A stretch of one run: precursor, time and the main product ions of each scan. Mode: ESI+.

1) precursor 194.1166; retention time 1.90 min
mz:87.0454 ab:55, mz:89.0576 ab:130, mz:128.9846 ab:44, mz:133.0863 ab:143, mz:135.0477 ab:167
mz:138.9507 ab:40, mz:143.9793 ab:53, mz:152.9628 ab:35, mz:170.9644 ab:40, mz:177.1256 ab:66
mz:184.9475 ab:46, mz:194.1195 ab:999

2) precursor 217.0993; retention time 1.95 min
mz:125.9868 ab:399, mz:167.1064 ab:500, mz:169.8932 ab:574, mz:176.0215 ab:999, mz:193.0053 ab:599
mz:201.1478 ab:574

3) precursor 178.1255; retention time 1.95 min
mz:91.0550 ab:23, mz:118.0132 ab:42, mz:119.0491 ab:284, mz:120.0514 ab:55, mz:150.0153 ab:29
mz:155.9760 ab:28, mz:178.1231 ab:999

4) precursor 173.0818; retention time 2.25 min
mz:125.9605 ab:104, mz:125.9815 ab:54, mz:132.0059 ab:104, mz:140.9509 ab:47, mz:149.9367 ab:47
mz:155.1059 ab:62, mz:173.0782 ab:999

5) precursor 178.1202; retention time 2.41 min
mz:91.0544 ab:143, mz:115.9832 ab:128, mz:119.0460 ab:78, mz:140.9514 ab:107, mz:159.9645 ab:107
mz:178.1238 ab:999

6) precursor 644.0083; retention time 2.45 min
mz:226.0685 ab:41, mz:238.0697 ab:49, mz:318.9847 ab:63, mz:331.1100 ab:51, mz:382.9956 ab:47
mz:419.1234 ab:37, mz:452.9501 ab:65, mz:457.9786 ab:55, mz:464.8291 ab:47, mz:465.9218 ab:49
mz:505.9350 ab:41, mz:515.9612 ab:47, mz:556.9596 ab:55, mz:582.0260 ab:57, mz:583.8455 ab:41
mz:625.4376 ab:51, mz:640.9993 ab:57, mz:644.0099 ab:999

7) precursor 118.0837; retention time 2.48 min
mz:77.0034 ab:48, mz:94.9424 ab:103, mz:113.9937 ab:124, mz:118.0869 ab:999

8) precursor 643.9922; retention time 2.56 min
mz:239.0927 ab:805, mz:255.1180 ab:611, mz:292.0392 ab:666, mz:373.8279 ab:860, mz:399.9384 ab:500
mz:406.2243 ab:583, mz:414.8564 ab:583, mz:457.9138 ab:472, mz:479.1799 ab:999, mz:484.8901 ab:583
mz:494.8850 ab:805, mz:503.8448 ab:583, mz:526.2047 ab:472, mz:554.9662 ab:694, mz:566.2650 ab:583
mz:573.0593 ab:666, mz:580.8905 ab:555, mz:588.0323 ab:777

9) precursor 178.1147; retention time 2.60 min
mz:119.0501 ab:999, mz:120.0527 ab:564, mz:125.9152 ab:387, mz:131.0070 ab:306, mz:135.9459 ab:322
mz:136.9372 ab:500

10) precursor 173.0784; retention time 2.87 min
mz:109.1241 ab:129, mz:131.0126 ab:116, mz:131.9301 ab:93, mz:132.0050 ab:202, mz:139.9825 ab:64
mz:144.0970 ab:64, mz:150.0130 ab:170, mz:151.9349 ab:80, mz:169.1576 ab:87, mz:173.0779 ab:999

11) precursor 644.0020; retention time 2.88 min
mz:204.9657 ab:511, mz:276.9908 ab:533, mz:283.1081 ab:644, mz:310.9913 ab:666, mz:311.9944 ab:999
mz:350.0474 ab:511, mz:387.8956 ab:511, mz:408.8404 ab:599, mz:426.9921 ab:644, mz:434.0806 ab:444
mz:434.9161 ab:555, mz:441.2931 ab:621, mz:475.9868 ab:466, mz:525.9378 ab:732, mz:586.8810 ab:466
mz:599.0919 ab:644, mz:601.1265 ab:466, mz:641.0052 ab:777

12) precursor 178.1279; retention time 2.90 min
mz:119.0493 ab:999, mz:131.0445 ab:246, mz:132.0008 ab:319, mz:172.9526 ab:290

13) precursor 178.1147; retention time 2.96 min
mz:91.0541 ab:388, mz:119.0491 ab:999, mz:124.9772 ab:373, mz:147.0754 ab:492, mz:149.0110 ab:358
mz:156.9743 ab:492

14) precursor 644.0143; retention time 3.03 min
mz:152.9747 ab:79, mz:250.8966 ab:96, mz:270.9263 ab:59, mz:304.0153 ab:56, mz:306.8477 ab:73
mz:340.9697 ab:59, mz:389.9648 ab:62, mz:405.0115 ab:79, mz:414.9714 ab:62, mz:462.9509 ab:59
mz:489.9368 ab:59, mz:507.1381 ab:56, mz:543.3365 ab:138, mz:622.0380 ab:70, mz:633.7753 ab:73
mz:641.1373 ab:87, mz:641.4954 ab:90, mz:644.0135 ab:999

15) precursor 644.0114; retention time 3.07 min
mz:80.9508 ab:56, mz:135.0010 ab:67, mz:181.0403 ab:83, mz:222.8831 ab:59, mz:278.8690 ab:53
mz:297.1515 ab:61, mz:309.8297 ab:110, mz:363.9418 ab:69, mz:381.0617 ab:88, mz:442.8137 ab:64
mz:467.1554 ab:88, mz:496.9328 ab:67, mz:548.7429 ab:61, mz:577.2764 ab:75, mz:602.0768 ab:83
mz:606.8866 ab:64, mz:641.0074 ab:59, mz:644.0054 ab:999

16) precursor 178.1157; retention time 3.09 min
mz:119.0492 ab:749, mz:123.0313 ab:475, mz:125.9656 ab:999, mz:126.0148 ab:699, mz:132.9653 ab:450
mz:133.0948 ab:625

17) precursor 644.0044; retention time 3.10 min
mz:167.8698 ab:50, mz:192.9590 ab:101, mz:266.9151 ab:43, mz:289.1424 ab:63, mz:331.8444 ab:83
mz:351.9098 ab:63, mz:372.8783 ab:48, mz:402.9663 ab:50, mz:524.7612 ab:50, mz:564.8520 ab:68
mz:577.7502 ab:71, mz:641.0024 ab:76, mz:642.1056 ab:50, mz:644.0121 ab:999

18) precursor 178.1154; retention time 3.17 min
mz:107.0691 ab:238, mz:112.9859 ab:138, mz:118.9838 ab:307, mz:119.0491 ab:999, mz:124.9453 ab:200
mz:132.0023 ab:184, mz:161.0955 ab:177, mz:162.0431 ab:177, mz:168.0678 ab:346

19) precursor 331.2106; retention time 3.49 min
mz:80.9486 ab:32, mz:127.1458 ab:38, mz:149.0611 ab:49, mz:149.0964 ab:43, mz:195.1307 ab:46
mz:230.9254 ab:46, mz:265.0025 ab:35, mz:282.9397 ab:28, mz:329.1864 ab:101, mz:329.2160 ab:43
mz:331.2104 ab:999

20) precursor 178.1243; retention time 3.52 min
mz:98.9742 ab:93, mz:118.9182 ab:55, mz:119.0490 ab:196, mz:132.1044 ab:60, mz:133.0833 ab:53
mz:178.1216 ab:999

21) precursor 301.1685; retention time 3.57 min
mz:102.9487 ab:467, mz:132.9369 ab:306, mz:136.0831 ab:483, mz:146.1005 ab:322, mz:185.1480 ab:274
mz:226.9563 ab:387, mz:241.8761 ab:387, mz:249.0141 ab:532, mz:284.1931 ab:274, mz:285.1835 ab:403
mz:299.2605 ab:999

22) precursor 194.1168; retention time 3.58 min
mz:80.9457 ab:58, mz:89.0573 ab:199, mz:93.0685 ab:79, mz:102.9494 ab:72, mz:107.0732 ab:96
mz:133.0809 ab:79, mz:151.0995 ab:76, mz:151.9891 ab:124, mz:177.1560 ab:82, mz:194.1173 ab:999

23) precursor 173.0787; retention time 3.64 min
mz:104.0066 ab:56, mz:131.9510 ab:79, mz:132.0020 ab:189, mz:141.0719 ab:45, mz:150.0143 ab:108
mz:151.0254 ab:79, mz:173.0789 ab:999

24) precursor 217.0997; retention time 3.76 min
mz:80.9425 ab:367, mz:116.9990 ab:673, mz:158.9240 ab:449, mz:174.9475 ab:510, mz:176.2144 ab:999
mz:204.0403 ab:571

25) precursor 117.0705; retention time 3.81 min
mz:108.4943 ab:247, mz:117.0713 ab:999

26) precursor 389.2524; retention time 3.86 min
mz:117.0891 ab:47, mz:149.0235 ab:54, mz:194.8992 ab:54, mz:239.0892 ab:52, mz:243.1975 ab:52
mz:255.1484 ab:43, mz:269.0194 ab:51, mz:278.1122 ab:54, mz:278.8884 ab:43, mz:283.1048 ab:49
mz:310.2202 ab:45, mz:321.1524 ab:43, mz:352.9994 ab:49, mz:353.1625 ab:43, mz:358.9255 ab:47
mz:368.6585 ab:60, mz:387.2467 ab:111, mz:389.2509 ab:999

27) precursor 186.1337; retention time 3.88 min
mz:75.0263 ab:185, mz:77.0073 ab:108, mz:87.0245 ab:58, mz:117.0723 ab:85, mz:127.0925 ab:71
mz:143.9592 ab:77, mz:145.1066 ab:291, mz:145.9272 ab:77, mz:146.1019 ab:148, mz:156.9719 ab:77
mz:161.1030 ab:172, mz:163.1141 ab:999, mz:163.9391 ab:227, mz:164.0089 ab:66, mz:164.1138 ab:127
mz:165.1175 ab:95, mz:181.1276 ab:185, mz:182.1087 ab:61

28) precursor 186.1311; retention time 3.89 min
mz:100.0600 ab:41, mz:102.9699 ab:39, mz:118.9409 ab:70, mz:127.0947 ab:122, mz:128.0956 ab:122
mz:133.0673 ab:63, mz:135.0718 ab:56, mz:137.9651 ab:78, mz:144.9884 ab:87, mz:145.0871 ab:61
mz:145.1069 ab:219, mz:146.1081 ab:92, mz:163.1139 ab:999, mz:163.9366 ab:61, mz:164.1136 ab:105
mz:186.1319 ab:185

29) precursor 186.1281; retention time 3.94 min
mz:100.9904 ab:85, mz:107.9503 ab:60, mz:117.9803 ab:77, mz:118.0748 ab:68, mz:121.0634 ab:88
mz:123.0784 ab:93, mz:127.0929 ab:268, mz:129.0911 ab:66, mz:142.0797 ab:93, mz:144.9992 ab:52
mz:145.1047 ab:307, mz:149.1350 ab:77, mz:163.0043 ab:55, mz:163.1152 ab:999, mz:164.1182 ab:186
mz:181.1292 ab:101, mz:186.1301 ab:181

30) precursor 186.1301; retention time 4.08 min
mz:85.0499 ab:65, mz:127.0937 ab:423, mz:137.9619 ab:35, mz:145.1034 ab:413, mz:156.0648 ab:39
mz:159.0752 ab:61, mz:161.0937 ab:52, mz:163.1154 ab:999, mz:163.9540 ab:48, mz:164.0558 ab:106
mz:164.1197 ab:224, mz:165.0603 ab:52, mz:168.9852 ab:56, mz:181.1233 ab:150, mz:186.1310 ab:221

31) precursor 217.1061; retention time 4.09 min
mz:86.0964 ab:62, mz:105.0377 ab:100, mz:131.0025 ab:85, mz:133.9229 ab:94, mz:139.1398 ab:50
mz:144.9801 ab:50, mz:204.0929 ab:82, mz:212.9622 ab:130, mz:217.1044 ab:999

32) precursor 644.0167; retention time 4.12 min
mz:128.9662 ab:70, mz:143.0901 ab:89, mz:234.9322 ab:54, mz:269.0770 ab:73, mz:336.9133 ab:67
mz:340.9073 ab:64, mz:371.1800 ab:70, mz:474.9755 ab:60, mz:518.0659 ab:60, mz:552.9622 ab:54
mz:554.0467 ab:51, mz:556.8756 ab:73, mz:587.0037 ab:67, mz:590.9967 ab:102, mz:642.2493 ab:73
mz:644.0131 ab:999

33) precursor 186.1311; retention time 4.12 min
mz:75.0264 ab:62, mz:77.0049 ab:165, mz:77.0250 ab:81, mz:79.0201 ab:146, mz:83.0875 ab:60
mz:89.0430 ab:62, mz:103.0588 ab:87, mz:121.0712 ab:76, mz:127.0921 ab:490, mz:145.1036 ab:279
mz:145.9313 ab:87, mz:146.0484 ab:70, mz:163.1132 ab:999, mz:164.1160 ab:76, mz:180.0176 ab:87
mz:181.0498 ab:54, mz:181.1240 ab:54, mz:186.1274 ab:57

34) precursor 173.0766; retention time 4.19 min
mz:108.0868 ab:86, mz:131.9316 ab:80, mz:132.0059 ab:83, mz:137.9411 ab:136, mz:143.0838 ab:53
mz:150.0077 ab:133, mz:173.0750 ab:999

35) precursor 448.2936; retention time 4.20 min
mz:97.0409 ab:158, mz:112.0868 ab:163, mz:274.1236 ab:114, mz:296.9288 ab:119, mz:321.2088 ab:124
mz:335.0127 ab:94, mz:341.2355 ab:109, mz:445.2193 ab:124, mz:448.2966 ab:999

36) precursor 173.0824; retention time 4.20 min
mz:98.9758 ab:188, mz:143.9759 ab:81, mz:149.9385 ab:78, mz:150.0129 ab:55, mz:154.0058 ab:107
mz:173.0791 ab:999

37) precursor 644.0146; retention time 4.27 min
mz:111.0462 ab:58, mz:117.0890 ab:77, mz:135.0072 ab:66, mz:227.1958 ab:66, mz:231.1597 ab:58
mz:244.9650 ab:61, mz:284.0975 ab:66, mz:294.9680 ab:91, mz:319.0182 ab:66, mz:327.9099 ab:61
mz:372.9235 ab:66, mz:407.7893 ab:61, mz:413.2071 ab:69, mz:487.0373 ab:113, mz:540.0555 ab:69
mz:564.3741 ab:77, mz:593.9795 ab:77, mz:644.0106 ab:999

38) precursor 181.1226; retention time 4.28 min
mz:93.0676 ab:114, mz:95.0842 ab:87, mz:113.9664 ab:57, mz:121.1011 ab:114, mz:123.0818 ab:78
mz:125.0604 ab:129, mz:139.0774 ab:105, mz:154.1270 ab:81, mz:159.9659 ab:48, mz:163.1383 ab:78
mz:181.1242 ab:999

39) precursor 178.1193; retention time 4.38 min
mz:91.0531 ab:289, mz:119.0507 ab:999, mz:121.1016 ab:121, mz:126.9729 ab:174

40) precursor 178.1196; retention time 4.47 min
mz:86.0991 ab:91, mz:119.0501 ab:147, mz:132.0459 ab:66, mz:149.0244 ab:125, mz:152.0701 ab:81
mz:178.1235 ab:999

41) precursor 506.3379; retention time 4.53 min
mz:141.0526 ab:287, mz:211.0380 ab:250, mz:215.1122 ab:191, mz:220.9406 ab:147, mz:250.1277 ab:169
mz:275.1354 ab:184, mz:288.8125 ab:125, mz:305.1630 ab:220, mz:316.1160 ab:132, mz:325.2273 ab:118
mz:343.1270 ab:169, mz:386.9803 ab:140, mz:389.2372 ab:220, mz:423.0132 ab:140, mz:451.1231 ab:125
mz:480.4313 ab:206, mz:491.0013 ab:125, mz:506.3438 ab:999

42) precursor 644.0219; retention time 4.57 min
mz:243.0045 ab:583, mz:244.0895 ab:555, mz:294.9125 ab:999, mz:303.0182 ab:805, mz:310.9964 ab:527
mz:314.7767 ab:694, mz:332.9354 ab:777, mz:353.0183 ab:555, mz:380.2665 ab:805, mz:396.0595 ab:666
mz:405.1944 ab:555, mz:419.1353 ab:666, mz:424.7862 ab:805, mz:451.9924 ab:805, mz:473.0622 ab:777
mz:558.0436 ab:666, mz:629.1492 ab:721, mz:640.9843 ab:777

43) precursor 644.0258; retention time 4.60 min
mz:139.0741 ab:942, mz:147.0138 ab:828, mz:162.1049 ab:714, mz:225.1625 ab:742, mz:349.2025 ab:771
mz:424.9743 ab:799, mz:470.8281 ab:542, mz:476.9673 ab:742, mz:512.1441 ab:599, mz:523.9807 ab:628
mz:534.0115 ab:628, mz:550.9499 ab:771, mz:552.1570 ab:885, mz:584.6181 ab:999, mz:598.9832 ab:657
mz:600.0323 ab:542, mz:604.8291 ab:599, mz:624.0441 ab:856

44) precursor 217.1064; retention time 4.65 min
mz:77.0078 ab:136, mz:97.9917 ab:75, mz:133.9221 ab:88, mz:141.0559 ab:123, mz:178.0730 ab:84
mz:202.0724 ab:78, mz:217.1054 ab:999

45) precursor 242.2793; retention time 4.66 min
mz:80.9472 ab:19, mz:86.1078 ab:27, mz:116.9743 ab:29, mz:128.1442 ab:24, mz:130.1573 ab:41
mz:142.1616 ab:133, mz:149.1347 ab:23, mz:186.2202 ab:65, mz:242.2830 ab:999

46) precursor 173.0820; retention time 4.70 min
mz:114.0609 ab:59, mz:131.9291 ab:69, mz:145.0718 ab:77, mz:145.9625 ab:48, mz:150.0114 ab:152
mz:173.0795 ab:999

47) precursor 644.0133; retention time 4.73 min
mz:127.0464 ab:81, mz:142.9454 ab:72, mz:253.1045 ab:75, mz:270.9985 ab:88, mz:311.9461 ab:68
mz:319.8471 ab:78, mz:337.2047 ab:111, mz:354.3692 ab:127, mz:354.8798 ab:78, mz:368.9476 ab:75
mz:387.2534 ab:101, mz:401.1365 ab:78, mz:508.9832 ab:85, mz:569.0690 ab:98, mz:581.9445 ab:81
mz:601.1682 ab:81, mz:642.2650 ab:91, mz:644.0142 ab:999

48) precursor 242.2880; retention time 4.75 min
mz:130.1579 ab:13, mz:131.1616 ab:23, mz:142.1602 ab:195, mz:143.1592 ab:16, mz:154.0881 ab:16
mz:157.1190 ab:16, mz:178.9451 ab:16, mz:184.2064 ab:54, mz:186.2194 ab:122, mz:242.2855 ab:999

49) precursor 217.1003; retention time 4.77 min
mz:82.9479 ab:74, mz:111.0448 ab:95, mz:121.0602 ab:120, mz:128.0619 ab:107, mz:155.0029 ab:107
mz:158.9901 ab:101, mz:174.0177 ab:58, mz:193.0113 ab:135, mz:217.1043 ab:999

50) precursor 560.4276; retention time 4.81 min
mz:117.0907 ab:304, mz:118.0931 ab:64, mz:175.1324 ab:541, mz:176.1356 ab:98, mz:233.1735 ab:264
mz:234.1755 ab:75, mz:251.1840 ab:55, mz:286.1096 ab:50, mz:309.2242 ab:125, mz:339.9361 ab:59
mz:349.2610 ab:82, mz:407.3047 ab:71, mz:541.3911 ab:740, mz:542.3918 ab:243, mz:543.4066 ab:155
mz:557.3503 ab:61, mz:558.4214 ab:999, mz:560.4241 ab:193

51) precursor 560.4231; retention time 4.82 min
mz:117.0915 ab:498, mz:175.1337 ab:412, mz:183.1354 ab:65, mz:233.1730 ab:294, mz:234.1912 ab:114
mz:291.2201 ab:350, mz:299.1365 ab:66, mz:343.2239 ab:72, mz:349.2624 ab:76, mz:367.2730 ab:97
mz:425.3101 ab:72, mz:523.3847 ab:74, mz:540.0528 ab:68, mz:541.3505 ab:78, mz:541.3971 ab:691
mz:542.3954 ab:220, mz:543.4000 ab:72, mz:558.4225 ab:999

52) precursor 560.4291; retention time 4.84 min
mz:117.0921 ab:948, mz:119.0991 ab:104, mz:132.9655 ab:80, mz:175.1327 ab:219, mz:176.1349 ab:108
mz:227.0720 ab:69, mz:233.1760 ab:455, mz:291.2149 ab:141, mz:292.2177 ab:183, mz:461.9177 ab:73
mz:480.9734 ab:71, mz:529.9068 ab:77, mz:541.3981 ab:791, mz:542.3964 ab:402, mz:543.4018 ab:82
mz:558.1794 ab:71, mz:558.4200 ab:999, mz:560.4355 ab:122

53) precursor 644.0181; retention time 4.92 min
mz:135.0023 ab:71, mz:155.9764 ab:77, mz:245.2200 ab:90, mz:287.0265 ab:68, mz:359.0887 ab:93
mz:362.9283 ab:87, mz:376.9495 ab:84, mz:393.0527 ab:99, mz:395.1831 ab:90, mz:408.2039 ab:96
mz:415.2247 ab:62, mz:422.9226 ab:84, mz:577.0010 ab:68, mz:598.0363 ab:102, mz:599.0278 ab:74
mz:626.2498 ab:74, mz:627.1022 ab:93, mz:644.0155 ab:999

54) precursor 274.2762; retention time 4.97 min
mz:105.0671 ab:84, mz:106.0839 ab:61, mz:158.9239 ab:41, mz:188.9250 ab:51, mz:205.9221 ab:56
mz:216.0069 ab:61, mz:230.2460 ab:61, mz:230.9590 ab:49, mz:231.2504 ab:46, mz:245.8166 ab:105
mz:251.0485 ab:61, mz:274.2729 ab:999

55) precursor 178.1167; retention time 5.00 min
mz:91.0540 ab:217, mz:119.0464 ab:999, mz:120.0516 ab:226, mz:135.9638 ab:160

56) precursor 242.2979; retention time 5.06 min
mz:130.0506 ab:594, mz:143.1654 ab:999, mz:184.2057 ab:513, mz:186.2300 ab:945, mz:206.1931 ab:486
mz:214.9703 ab:486, mz:225.9007 ab:540

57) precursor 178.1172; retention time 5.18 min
mz:91.0566 ab:426, mz:119.0470 ab:999, mz:121.0969 ab:304, mz:154.9420 ab:231, mz:155.0231 ab:414

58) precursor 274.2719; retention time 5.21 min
mz:97.0671 ab:75, mz:106.0885 ab:54, mz:231.1294 ab:36, mz:241.1745 ab:69, mz:251.9950 ab:36
mz:256.2652 ab:111, mz:274.2734 ab:999

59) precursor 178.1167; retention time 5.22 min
mz:91.0549 ab:264, mz:119.0476 ab:999

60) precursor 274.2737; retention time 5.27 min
mz:191.0911 ab:41, mz:230.2443 ab:63, mz:256.2690 ab:116, mz:265.2673 ab:80, mz:274.2713 ab:999

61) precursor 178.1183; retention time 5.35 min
mz:91.0522 ab:690, mz:102.9474 ab:309, mz:119.0491 ab:999, mz:124.9402 ab:309, mz:135.9459 ab:333
mz:149.0576 ab:321, mz:154.9450 ab:273

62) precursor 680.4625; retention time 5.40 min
mz:161.0168 ab:142, mz:176.1333 ab:118, mz:194.9895 ab:114, mz:288.8538 ab:95, mz:349.2513 ab:111
mz:406.1730 ab:91, mz:417.9662 ab:83, mz:457.1655 ab:114, mz:501.3588 ab:83, mz:513.0751 ab:95
mz:533.9186 ab:122, mz:573.7495 ab:91, mz:605.1778 ab:91, mz:618.0610 ab:107, mz:621.0369 ab:111
mz:659.4807 ab:87, mz:665.0427 ab:95, mz:680.4645 ab:999

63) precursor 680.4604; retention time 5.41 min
mz:101.0517 ab:171, mz:118.0918 ab:154, mz:120.0817 ab:215, mz:172.0950 ab:143, mz:192.1205 ab:116
mz:233.1773 ab:105, mz:299.0707 ab:121, mz:314.7755 ab:143, mz:329.2134 ab:132, mz:329.9486 ab:132
mz:408.8667 ab:116, mz:456.9230 ab:105, mz:486.9594 ab:105, mz:576.6986 ab:105, mz:584.8678 ab:116
mz:618.2901 ab:99, mz:622.0196 ab:248, mz:680.4648 ab:999

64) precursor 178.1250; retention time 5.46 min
mz:91.0534 ab:311, mz:119.0472 ab:59, mz:124.0871 ab:79, mz:142.0464 ab:51, mz:147.0595 ab:102
mz:147.0792 ab:65, mz:154.9566 ab:45, mz:178.1237 ab:999

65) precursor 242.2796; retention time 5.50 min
mz:85.1012 ab:999, mz:123.1174 ab:571, mz:125.0950 ab:408, mz:169.1973 ab:347, mz:183.1702 ab:612
mz:187.2254 ab:347

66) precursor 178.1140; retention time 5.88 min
mz:91.0562 ab:553, mz:119.0493 ab:999, mz:133.0672 ab:468, mz:161.0824 ab:723, mz:161.9893 ab:956
mz:162.9748 ab:808

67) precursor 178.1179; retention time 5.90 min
mz:119.0474 ab:999, mz:135.9277 ab:459

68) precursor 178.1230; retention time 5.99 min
mz:91.0551 ab:151, mz:119.0499 ab:167, mz:154.9428 ab:64, mz:160.0998 ab:60, mz:178.1248 ab:999

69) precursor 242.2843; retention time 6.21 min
mz:85.0974 ab:85, mz:99.0784 ab:55, mz:109.0702 ab:77, mz:142.1569 ab:174, mz:144.1863 ab:100
mz:158.0448 ab:77, mz:194.9471 ab:71, mz:208.9863 ab:61, mz:242.2805 ab:999

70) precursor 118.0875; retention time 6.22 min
mz:113.9635 ab:49, mz:118.0856 ab:999

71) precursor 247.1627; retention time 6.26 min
mz:124.0883 ab:999, mz:126.0836 ab:88, mz:148.0888 ab:70, mz:149.0895 ab:64, mz:165.1155 ab:161
mz:170.1060 ab:55, mz:189.1124 ab:79, mz:206.1326 ab:61, mz:247.1616 ab:67

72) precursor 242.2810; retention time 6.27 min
mz:74.9520 ab:51, mz:85.1003 ab:61, mz:142.1544 ab:104, mz:142.9443 ab:42, mz:242.2830 ab:999

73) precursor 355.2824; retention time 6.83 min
mz:77.0055 ab:73, mz:99.0614 ab:118, mz:101.0324 ab:86, mz:117.0734 ab:99, mz:155.0364 ab:92
mz:197.7936 ab:92, mz:229.0827 ab:86, mz:255.1427 ab:67, mz:293.2122 ab:60, mz:314.2924 ab:57
mz:317.2493 ab:73, mz:332.3001 ab:140, mz:333.3080 ab:80, mz:336.8319 ab:73, mz:337.2075 ab:70
mz:349.3185 ab:83, mz:353.2539 ab:99, mz:355.2852 ab:999

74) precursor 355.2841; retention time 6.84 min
mz:75.0247 ab:130, mz:77.0021 ab:69, mz:89.0395 ab:66, mz:99.0625 ab:180, mz:114.0744 ab:63
mz:127.0996 ab:74, mz:135.0829 ab:92, mz:185.1614 ab:66, mz:257.1295 ab:77, mz:297.2888 ab:92
mz:298.2689 ab:63, mz:313.2884 ab:116, mz:319.1326 ab:74, mz:321.1382 ab:66, mz:328.8871 ab:69
mz:331.3023 ab:291, mz:333.0941 ab:61, mz:355.2806 ab:999

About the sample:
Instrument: maXis
Study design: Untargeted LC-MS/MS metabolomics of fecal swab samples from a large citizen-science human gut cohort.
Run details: run type: blank
Project: AmericanGut3K dataset
Keywords: Fecal
